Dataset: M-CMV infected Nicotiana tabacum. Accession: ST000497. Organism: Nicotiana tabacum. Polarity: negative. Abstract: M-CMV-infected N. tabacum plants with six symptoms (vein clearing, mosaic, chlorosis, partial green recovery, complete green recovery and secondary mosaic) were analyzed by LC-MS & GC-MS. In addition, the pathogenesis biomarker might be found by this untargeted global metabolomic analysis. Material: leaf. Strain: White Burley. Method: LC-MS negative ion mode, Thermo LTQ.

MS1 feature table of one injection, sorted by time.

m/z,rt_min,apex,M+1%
378.1,4.77,4.0e3,-
609.2,4.77,1.5e3,-
392.9,4.77,1.3e3,-
585.6,4.77,1.3e3,-
525.3,4.77,1.2e3,-
631.4,4.77,1.2e3,-
653.4,4.77,9.7e2,-
460.9,4.77,9.1e2,-
421.2,4.77,8.9e2,-
607.6,4.77,8.4e2,-
612.5,4.77,8.4e2,-
434.5,4.77,8.3e2,-
718.2,4.77,7.5e2,-
591.1,4.77,6.8e2,-
197.1,4.78,2.8e3,-
306.2,4.78,2.2e3,-
417.1,4.78,1.7e3,-
481.2,4.78,9.9e2,-
611.3,4.78,7.6e2,-
680.7,4.78,7.3e2,-
734.3,4.78,7.0e2,-
846.6,4.78,6.7e2,-
373.1,4.79,1.3e3,-
454.9,4.79,1.1e3,-
289.3,4.79,9.1e2,-
698.3,4.79,8.0e2,-
635.4,4.79,7.2e2,-
673.2,4.79,7.1e2,-
768.3,4.79,6.9e2,-
835.2,4.79,6.6e2,-
96.2,4.80,1.8e3,-
726.3,4.80,7.7e2,-
394.1,4.80,6.9e2,-
423.3,4.81,1.6e3,-
549.0,4.81,1.4e3,-
561.3,4.81,1.4e3,-
598.6,4.81,1.0e3,-
524.3,4.81,7.7e2,-
475.2,4.81,6.7e2,-
228.3,4.81,1.8e3,-
526.3,4.81,1.4e3,-
498.5,4.81,1.0e3,-
484.9,4.81,7.9e2,-
480.5,4.81,7.5e2,-
334.6,4.82,2.3e3,-
358.4,4.82,1.1e3,-
240.2,4.82,8.3e2,-
627.3,4.82,7.9e2,-
375.4,4.82,7.9e2,-
454.4,4.82,7.7e2,-
734.7,4.82,7.1e2,-
650.2,4.82,6.7e2,-
469.4,4.83,1.2e3,-
566.7,4.83,1.1e3,-
508.3,4.83,9.6e2,-
647.5,4.83,7.0e2,-
338.4,4.83,6.7e2,-
562.4,4.83,6.7e2,-
575.3,4.84,4.3e3,32
479.3,4.84,1.6e3,-
272.7,4.84,1.5e3,-
607.0,4.84,8.9e2,-
603.8,4.84,7.5e2,-
304.4,4.84,7.3e2,-
790.5,4.84,7.1e2,-
383.3,4.85,2.0e3,-
664.8,4.85,8.0e2,-
712.6,4.85,6.8e2,-
402.2,4.85,6.8e2,-
431.3,4.85,6.7e2,-
316.2,4.85,6.6e2,-
541.5,4.85,6.6e2,-
645.5,4.85,2.5e3,42
501.4,4.85,1.5e3,-
500.4,4.85,1.3e3,-
687.5,4.85,9.4e2,-
518.5,4.85,8.3e2,-
228.9,4.86,5.7e3,-
387.2,4.86,2.2e3,-
389.1,4.86,1.2e3,-
300.2,4.86,1.0e3,-
418.5,4.86,9.1e2,-
252.1,4.86,8.6e2,-
820.0,4.86,7.6e2,-
681.4,4.86,7.1e2,-
637.1,4.86,6.9e2,-
222.3,4.86,6.8e2,-
540.6,4.86,6.7e2,-
299.3,4.87,2.6e3,-
259.2,4.87,1.0e3,-
273.0,4.87,1.0e3,-
374.3,4.87,8.0e2,-
773.5,4.87,6.6e2,-
521.4,4.88,5.3e3,23
370.4,4.88,2.7e3,-
250.3,4.88,1.9e3,-
610.6,4.88,1.2e3,-
672.5,4.88,1.2e3,55
409.2,4.88,8.8e2,-
140.1,4.88,8.2e2,-
